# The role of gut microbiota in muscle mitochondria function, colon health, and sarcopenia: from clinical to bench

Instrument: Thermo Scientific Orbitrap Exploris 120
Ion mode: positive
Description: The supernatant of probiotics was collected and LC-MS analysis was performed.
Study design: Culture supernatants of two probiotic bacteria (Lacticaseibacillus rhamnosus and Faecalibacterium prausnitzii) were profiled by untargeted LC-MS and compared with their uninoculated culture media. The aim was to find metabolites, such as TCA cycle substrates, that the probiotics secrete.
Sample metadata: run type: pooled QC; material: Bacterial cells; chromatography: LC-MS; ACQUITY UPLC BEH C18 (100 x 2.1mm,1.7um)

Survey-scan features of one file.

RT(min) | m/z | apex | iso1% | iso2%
1.83 | 452.3 | 9.1e5 | - | -
1.83 | 724.8 | 8.9e5 | - | -
1.83 | 931.1 | 8.8e5 | - | -
1.83 | 223.1 | 7.9e5 | - | -
1.83 | 652.3 | 5.9e5 | - | -
1.83 | 1113.7 | 5.7e5 | - | -
1.83 | 428.2 | 5.6e5 | - | -
1.83 | 482.8 | 5.5e5 | - | -
1.83 | 812.3 | 4.9e5 | - | -
1.85 | 205.1 | 3.6e6 | - | -
1.85 | 748.5 | 3.4e6 | - | -
1.85 | 219.1 | 1.1e6 | - | -
1.85 | 340.2 | 8.0e5 | - | -
1.85 | 407.2 | 7.8e5 | - | -
1.85 | 700.8 | 6.8e5 | - | -
1.85 | 738.5 | 5.7e5 | - | -
1.85 | 289.1 | 5.7e5 | - | -
1.85 | 178.1 | 5.6e5 | - | -
1.85 | 455.3 | 5.6e5 | - | -
1.86 | 390.2 | 4.9e6 | 21 | -
1.86 | 229.1 | 4.0e6 | - | -
1.86 | 144.1 | 8.6e5 | - | -
1.86 | 690.3 | 5.9e5 | 40 | -
1.86 | 141.1 | 5.0e5 | - | -
1.87 | 504.3 | 4.3e6 | - | -
1.87 | 336.1 | 3.6e6 | 21 | -
1.87 | 97.1 | 1.6e6 | - | -
1.87 | 412.2 | 1.4e6 | - | -
1.87 | 215.1 | 1.1e6 | - | -
1.87 | 120.1 | 1.0e6 | - | -
1.87 | 100.1 | 1.0e6 | - | -
1.87 | 715.5 | 6.0e5 | - | -
1.88 | 762.8 | 3.8e6 | 15 | -
1.88 | 762.5 | 3.1e6 | 44 | -
1.88 | 763.2 | 2.6e6 | - | -
1.88 | 619.4 | 2.6e6 | - | -
1.88 | 777.5 | 1.9e6 | - | -
1.88 | 619.9 | 1.9e6 | - | -
1.88 | 273.1 | 1.5e6 | - | -
1.88 | 777.8 | 1.5e6 | - | -
1.88 | 428.3 | 1.5e6 | - | -
1.88 | 577.4 | 1.2e6 | - | -
1.88 | 739.1 | 9.7e5 | - | -
1.88 | 738.8 | 8.6e5 | - | -
1.88 | 700.5 | 8.0e5 | - | -
1.88 | 296.1 | 6.6e5 | - | -
1.88 | 975.1 | 6.2e5 | - | -
1.88 | 577.9 | 5.8e5 | - | -
1.88 | 739.5 | 5.2e5 | - | -
1.88 | 1134.7 | 4.7e5 | - | -
1.89 | 228.1 | 5.1e6 | - | -
1.89 | 281.1 | 3.7e6 | - | -
1.89 | 211.1 | 3.1e6 | 9 | -
1.89 | 352.2 | 1.7e6 | - | -
1.89 | 259.1 | 1.4e6 | - | -
1.89 | 429.3 | 8.3e5 | - | -
1.89 | 670.4 | 7.4e5 | - | -
1.89 | 532.8 | 7.3e5 | - | -
1.89 | 806.5 | 6.7e5 | - | -
1.89 | 504.8 | 6.0e5 | - | -
1.89 | 313.2 | 4.9e5 | - | -
1.90 | 703.8 | 7.7e5 | - | -
1.90 | 655.8 | 6.6e5 | - | -
1.91 | 88.1 | 4.9e6 | - | -
1.91 | 298.1 | 3.0e6 | - | -
1.91 | 84.1 | 2.1e6 | - | -
1.91 | 380.2 | 1.7e6 | 24 | -
1.91 | 163.1 | 8.9e5 | - | -
1.91 | 348.2 | 8.7e5 | - | -
1.91 | 470.3 | 8.7e5 | - | -
1.91 | 320.1 | 6.9e5 | - | -
1.91 | 342.2 | 6.6e5 | - | -
1.91 | 638.4 | 5.6e5 | 31 | -
1.91 | 368.2 | 5.4e5 | - | -
1.92 | 186.1 | 3.6e6 | - | -
1.92 | 777.2 | 1.9e6 | 54 | -
1.92 | 152.1 | 1.1e6 | - | -
1.92 | 242.1 | 1.1e6 | - | -
1.92 | 184.1 | 9.9e5 | - | -
1.92 | 351.1 | 5.5e5 | - | -
1.93 | 356.2 | 5.1e6 | 18 | -
1.93 | 247.1 | 8.3e5 | - | -
1.93 | 332.2 | 5.8e5 | - | -
1.93 | 753.5 | 4.8e5 | - | -
1.93 | 322.2 | 4.6e5 | - | -
1.95 | 316.2 | 6.0e6 | 16 | -
1.95 | 169.1 | 1.7e6 | - | -
1.95 | 526.3 | 1.7e6 | - | -
1.95 | 641.4 | 1.5e6 | 26 | -
1.95 | 791.8 | 1.3e6 | 62 | -
1.95 | 685.4 | 1.1e6 | - | -
1.95 | 641.9 | 1.1e6 | - | -
1.95 | 201.1 | 8.5e5 | - | -
1.95 | 389.2 | 7.7e5 | - | -
1.95 | 599.4 | 5.9e5 | - | -
1.95 | 233.1 | 5.9e5 | - | -
1.96 | 474.3 | 3.0e6 | - | -
1.96 | 377.2 | 2.6e6 | 42 | -
1.96 | 586.4 | 1.5e6 | - | -
1.96 | 792.2 | 1.4e6 | - | -
1.96 | 474.8 | 1.4e6 | - | -
1.96 | 227.1 | 1.4e6 | - | -
1.96 | 792.5 | 1.3e6 | - | -
1.96 | 394.2 | 1.2e6 | - | -
1.96 | 497.3 | 1.2e6 | - | -
1.96 | 544.4 | 1.2e6 | 35 | -
1.96 | 435.3 | 1.2e6 | 21 | -
1.96 | 670.8 | 9.3e5 | - | -
1.96 | 415.3 | 8.2e5 | - | -
1.96 | 202.1 | 7.7e5 | - | -
1.96 | 671.1 | 7.6e5 | - | -
1.96 | 526.8 | 7.5e5 | - | -
1.96 | 463.2 | 6.6e5 | - | -
1.96 | 836.2 | 6.3e5 | - | -
1.96 | 554.8 | 6.2e5 | - | -
1.96 | 452.8 | 5.2e5 | - | -
1.96 | 821.2 | 5.2e5 | - | -
1.96 | 564.3 | 4.6e5 | - | -
1.97 | 671.4 | 1.5e6 | - | -
1.97 | 350.2 | 1.5e6 | - | -
1.97 | 620.4 | 1.4e6 | - | -
1.97 | 338.2 | 1.4e6 | 22 | -
1.97 | 185.2 | 1.2e6 | - | -
1.97 | 806.5 | 1.1e6 | 31 | -
1.97 | 354.1 | 1.0e6 | - | -
1.97 | 685.1 | 9.8e5 | - | -
1.97 | 974.6 | 7.7e5 | - | -
1.97 | 524.3 | 5.2e5 | - | -
1.97 | 165.1 | 4.7e5 | - | -
1.98 | 86.1 | 5.2e6 | - | -
1.98 | 253.2 | 2.4e6 | - | -
1.98 | 342.2 | 1.6e6 | - | -
1.98 | 365.2 | 1.4e6 | - | -
1.98 | 797.2 | 6.3e5 | 40 | -
1.98 | 996.6 | 5.2e5 | - | -
1.98 | 753.1 | 5.2e5 | - | -
1.98 | 192.1 | 5.1e5 | - | -
1.98 | 835.9 | 4.9e5 | - | -
1.98 | 752.5 | 4.8e5 | - | -
1.99 | 106.1 | 1.9e6 | - | -
1.99 | 806.9 | 1.3e6 | 21 | -
1.99 | 604.3 | 1.3e6 | 31 | -
1.99 | 461.3 | 1.2e6 | 25 | -
1.99 | 554.3 | 1.2e6 | - | -
1.99 | 398.2 | 1.0e6 | - | -
1.99 | 548.8 | 9.7e5 | - | -
1.99 | 700.1 | 9.0e5 | - | -
1.99 | 309.1 | 8.1e5 | - | -
1.99 | 663.4 | 7.7e5 | - | -
1.99 | 782.5 | 6.6e5 | - | -
1.99 | 546.4 | 5.8e5 | - | -
1.99 | 865.6 | 5.6e5 | - | -
1.99 | 997.1 | 5.4e5 | 61 | -
1.99 | 693.4 | 4.6e5 | - | -
2.00 | 496.8 | 3.7e6 | - | -
2.00 | 89.0 | 2.4e6 | - | -
2.00 | 225.2 | 1.2e6 | - | -
2.00 | 1018.6 | 9.9e5 | 35 | -
2.00 | 821.5 | 9.0e5 | 58 | -
2.00 | 243.1 | 8.3e5 | - | -
2.00 | 714.5 | 7.6e5 | - | -
2.00 | 807.2 | 7.1e5 | - | -
2.00 | 663.9 | 6.9e5 | - | -
2.00 | 635.3 | 6.7e5 | 56 | -
2.00 | 767.8 | 6.4e5 | - | -
2.00 | 576.9 | 5.2e5 | - | -
2.01 | 657.4 | 2.5e6 | 30 | 18
2.01 | 188.1 | 2.4e6 | - | -
2.01 | 548.3 | 1.7e6 | - | -
2.01 | 588.4 | 1.4e6 | 31 | -
2.01 | 183.1 | 1.3e6 | - | -
2.01 | 310.2 | 1.2e6 | - | -
2.01 | 72.1 | 9.7e5 | - | -
2.01 | 699.8 | 8.4e5 | - | -
2.01 | 326.1 | 7.3e5 | - | -
2.01 | 781.8 | 6.9e5 | 68 | -
2.01 | 1062.6 | 6.2e5 | - | -
2.01 | 752.8 | 6.0e5 | - | -
2.01 | 715.1 | 5.7e5 | - | -
2.01 | 287.1 | 5.7e5 | - | -
2.02 | 336.2 | 5.1e6 | 15 | -
2.02 | 308.2 | 4.7e6 | - | -
2.02 | 427.3 | 4.2e6 | 20 | -
2.02 | 449.2 | 2.3e6 | 27 | -
2.02 | 216.1 | 1.9e6 | 17 | -
2.02 | 112.1 | 9.7e5 | - | -
2.02 | 767.5 | 8.9e5 | - | -
2.02 | 358.2 | 7.9e5 | - | -
2.02 | 142.1 | 6.5e5 | - | -
2.02 | 101.1 | 6.5e5 | - | -
2.02 | 638.3 | 6.2e5 | - | -
2.02 | 520.8 | 6.1e5 | - | -
2.02 | 821.9 | 6.1e5 | - | -
2.03 | 408.2 | 1.3e6 | - | -
2.03 | 199.1 | 9.2e5 | - | -
2.03 | 782.2 | 8.2e5 | - | -
2.05 | 123.1 | 2.8e6 | - | -
2.05 | 213.1 | 1.9e6 | - | -
2.05 | 149.1 | 1.6e6 | - | -
2.05 | 378.2 | 1.2e6 | - | -
2.05 | 675.4 | 6.1e5 | - | -
2.05 | 729.5 | 5.7e5 | - | -
2.05 | 1019.6 | 5.3e5 | - | -
2.05 | 230.1 | 5.0e5 | - | -
2.06 | 518.8 | 6.9e6 | 11 | -
2.06 | 356.2 | 5.6e6 | 17 | -
2.06 | 215.1 | 1.3e6 | - | -
2.06 | 570.4 | 1.2e6 | - | -
2.06 | 1062.6 | 1.1e6 | - | -
2.06 | 797.2 | 1.1e6 | - | -
2.06 | 796.5 | 9.3e5 | 71 | -
2.06 | 570.9 | 9.0e5 | - | -
2.06 | 714.8 | 7.1e5 | - | -
2.06 | 729.1 | 6.7e5 | - | -
2.06 | 550.8 | 6.4e5 | - | -
2.06 | 525.3 | 5.4e5 | - | -
2.06 | 767.2 | 5.2e5 | - | -
2.07 | 181.1 | 2.3e6 | - | -
2.07 | 475.3 | 1.7e6 | - | -
2.07 | 542.8 | 9.7e5 | - | -
2.07 | 743.8 | 5.4e5 | - | -
2.08 | 370.2 | 1.5e6 | - | -
2.09 | 631.1 | 4.4e6 | 25 | -
2.09 | 261.1 | 1.8e6 | - | -
2.09 | 247.1 | 1.3e6 | - | -
2.09 | 592.4 | 1.3e6 | 25 | -
2.09 | 811.5 | 1.1e6 | - | -
2.09 | 401.3 | 9.6e5 | 27 | -
2.09 | 392.2 | 9.6e5 | - | -
2.09 | 283.1 | 6.3e5 | - | -
2.09 | 479.1 | 5.6e5 | - | -
2.09 | 592.9 | 5.2e5 | - | -
2.09 | 754.2 | 5.2e5 | - | -
2.10 | 227.1 | 5.9e6 | 23 | -
2.10 | 350.2 | 2.0e6 | - | -
2.10 | 366.2 | 2.0e6 | 22 | -
2.10 | 541.8 | 1.2e6 | - | -
2.10 | 273.1 | 1.1e6 | - | -
2.10 | 796.8 | 9.8e5 | - | -
2.10 | 156.1 | 9.3e5 | - | -
2.10 | 768.5 | 9.3e5 | 54 | -
2.10 | 116.1 | 7.3e5 | - | -
2.10 | 769.2 | 6.8e5 | - | -
2.10 | 1063.6 | 5.9e5 | - | -
2.10 | 744.1 | 5.3e5 | - | -
2.10 | 476.3 | 5.2e5 | - | -
2.11 | 374.2 | 1.6e6 | - | -
2.11 | 768.8 | 8.6e5 | - | -
2.12 | 291.1 | 4.5e6 | - | -
2.12 | 559.1 | 2.9e6 | - | -
2.12 | 397.2 | 2.1e6 | - | -
2.12 | 307.0 | 1.8e6 | - | -
2.12 | 330.2 | 1.6e6 | 22 | -
2.12 | 783.8 | 1.6e6 | - | -
2.12 | 368.2 | 1.5e6 | - | -
2.12 | 586.8 | 1.1e6 | 31 | -
2.12 | 445.3 | 1.0e6 | 32 | -
2.12 | 167.1 | 8.4e5 | - | -
2.12 | 572.8 | 7.9e5 | - | -
2.12 | 614.4 | 7.9e5 | - | -
2.12 | 587.3 | 7.7e5 | - | -
2.12 | 614.9 | 5.2e5 | - | -
2.12 | 498.3 | 5.1e5 | - | -
2.13 | 269.1 | 5.1e6 | 12 | -
2.13 | 239.1 | 3.6e6 | 11 | -
2.13 | 537.2 | 3.2e6 | - | -
2.13 | 576.2 | 2.4e6 | 30 | -
2.13 | 783.5 | 1.7e6 | - | -
2.13 | 783.2 | 1.3e6 | 54 | -
2.13 | 811.2 | 1.3e6 | 67 | -
2.13 | 324.2 | 9.2e5 | - | -
2.13 | 594.8 | 9.0e5 | - | -
2.13 | 595.3 | 5.7e5 | - | -
2.14 | 237.1 | 5.4e6 | 14 | -
2.14 | 245.1 | 2.2e6 | - | -
2.14 | 798.2 | 2.0e6 | - | -
2.14 | 658.3 | 1.4e6 | - | -
2.14 | 609.3 | 5.7e5 | - | -
2.16 | 636.3 | 5.4e6 | 34 | 10
2.16 | 346.2 | 4.9e6 | 18 | -
2.16 | 797.8 | 2.0e6 | 42 | -
2.16 | 798.5 | 1.3e6 | - | -
2.16 | 608.8 | 9.4e5 | - | -
2.16 | 279.2 | 7.0e5 | - | -
2.17 | 322.2 | 4.4e6 | - | -
2.17 | 406.2 | 3.5e6 | - | -
2.17 | 812.5 | 2.9e6 | 34 | -
2.17 | 449.3 | 2.4e6 | 29 | -
2.17 | 825.9 | 1.4e6 | - | -
2.17 | 826.2 | 1.3e6 | - | -
2.17 | 313.1 | 1.0e6 | - | -
2.17 | 811.8 | 1.0e6 | - | -
2.17 | 616.8 | 8.9e5 | - | -
2.17 | 617.3 | 8.2e5 | - | -
2.17 | 465.2 | 7.6e5 | - | -
2.17 | 591.4 | 6.4e5 | - | -
2.17 | 802.5 | 6.4e5 | - | -
2.17 | 590.3 | 5.9e5 | - | -
2.17 | 639.3 | 5.3e5 | - | -
2.17 | 636.9 | 5.3e5 | - | -
2.17 | 874.6 | 5.1e5 | - | -
2.18 | 812.9 | 4.1e6 | 9 | -
2.18 | 580.3 | 3.9e6 | - | -
2.18 | 316.2 | 3.8e6 | - | -
2.18 | 827.9 | 3.5e6 | - | -
2.18 | 813.2 | 2.8e6 | - | -
2.18 | 841.2 | 2.2e6 | - | -
2.18 | 575.8 | 2.2e6 | - | -
2.18 | 840.9 | 2.1e6 | - | -
2.18 | 173.1 | 1.9e6 | - | -
2.18 | 855.5 | 1.7e6 | - | -
2.18 | 527.3 | 1.5e6 | - | -
2.18 | 564.4 | 1.5e6 | - | -
2.18 | 840.5 | 1.4e6 | 81 | -
2.18 | 826.5 | 1.3e6 | - | -
2.18 | 596.3 | 1.2e6 | - | -
2.18 | 1106.7 | 1.1e6 | 53 | -
2.18 | 666.4 | 1.0e6 | - | -
2.18 | 631.4 | 8.2e5 | - | -
2.18 | 679.4 | 6.7e5 | - | -
2.18 | 803.9 | 6.5e5 | - | -
2.18 | 804.2 | 5.9e5 | - | -
2.18 | 613.4 | 5.4e5 | - | -
2.18 | 817.2 | 5.4e5 | - | -
2.18 | 773.5 | 5.3e5 | - | -
2.18 | 274.2 | 5.2e5 | - | -
2.19 | 827.5 | 4.0e6 | 20 | -
2.19 | 827.2 | 2.8e6 | 54 | -
2.19 | 1150.7 | 1.1e6 | 65 | 23
2.19 | 803.2 | 5.9e5 | - | -
2.20 | 842.2 | 4.4e6 | 19 | -
2.20 | 320.2 | 4.0e6 | - | -
2.20 | 842.5 | 3.6e6 | 23 | -
2.20 | 277.1 | 3.6e6 | - | -
2.20 | 413.2 | 1.5e6 | - | -
2.20 | 657.4 | 1.4e6 | - | -
2.20 | 487.3 | 1.2e6 | - | -
2.20 | 826.9 | 1.0e6 | - | -
2.20 | 440.2 | 9.3e5 | - | -
2.20 | 623.3 | 9.3e5 | - | -
2.20 | 364.2 | 8.6e5 | - | -
2.20 | 387.3 | 8.5e5 | - | -
2.20 | 259.2 | 6.7e5 | - | -
2.20 | 171.1 | 6.3e5 | - | -
2.21 | 479.3 | 3.7e6 | - | -
2.21 | 841.9 | 3.7e6 | 50 | -
2.21 | 275.1 | 1.3e6 | - | -
2.21 | 688.4 | 8.7e5 | - | -
2.21 | 701.9 | 6.1e5 | - | -
2.21 | 818.5 | 5.7e5 | - | -
2.22 | 597.9 | 1.8e6 | - | -
2.22 | 230.1 | 1.5e6 | - | -
2.22 | 199.1 | 1.3e6 | - | -
2.22 | 869.9 | 1.2e6 | - | -
2.22 | 574.3 | 7.4e5 | - | -
2.22 | 723.4 | 7.1e5 | - | -
2.23 | 404.1 | 5.0e6 | 11 | -
2.23 | 856.9 | 4.8e6 | 26 | -
2.23 | 856.5 | 3.7e6 | 62 | -
2.23 | 857.2 | 3.7e6 | - | -
2.23 | 855.2 | 1.4e6 | 75 | -
2.23 | 855.9 | 1.4e6 | - | -
2.23 | 832.5 | 6.8e5 | - | -
2.23 | 817.9 | 4.6e5 | - | -
2.24 | 124.0 | 7.1e6 | - | -
2.24 | 871.6 | 7.1e6 | 13 | -
2.24 | 239.1 | 7.0e6 | 8 | 22
2.24 | 409.2 | 6.4e6 | 18 | -
2.24 | 314.1 | 6.3e6 | 13 | -
2.24 | 871.2 | 5.5e6 | 51 | -
2.24 | 871.9 | 5.0e6 | - | -
2.24 | 870.5 | 2.2e6 | - | -
2.24 | 641.9 | 2.0e6 | 32 | -
2.24 | 884.6 | 2.0e6 | 61 | -
2.24 | 885.2 | 2.0e6 | - | -
2.24 | 870.2 | 1.9e6 | - | -
2.24 | 870.9 | 1.8e6 | - | -
2.24 | 899.2 | 1.7e6 | - | -
2.24 | 884.9 | 1.5e6 | - | -
2.24 | 745.4 | 1.1e6 | - | -
2.24 | 643.4 | 1.1e6 | - | -
2.24 | 469.3 | 1.1e6 | - | -
2.24 | 847.5 | 9.7e5 | - | -
2.24 | 929.2 | 8.1e5 | - | -
2.24 | 847.9 | 7.9e5 | - | -
2.24 | 847.2 | 7.3e5 | - | -
2.24 | 1194.7 | 7.3e5 | 77 | -
2.24 | 852.3 | 7.2e5 | - | -
2.24 | 361.2 | 7.1e5 | - | -
2.24 | 378.2 | 6.5e5 | - | -
2.24 | 902.3 | 5.8e5 | - | -
2.24 | 352.2 | 5.6e5 | - | -
2.24 | 284.1 | 5.3e5 | - | -
2.24 | 775.5 | 4.9e5 | - | -
2.24 | 875.9 | 4.8e5 | - | -
2.25 | 886.2 | 6.4e6 | - | -
2.25 | 886.6 | 5.3e6 | - | -
2.25 | 885.9 | 4.8e6 | 59 | -
2.25 | 213.1 | 3.9e6 | - | -
2.25 | 899.9 | 1.7e6 | - | -
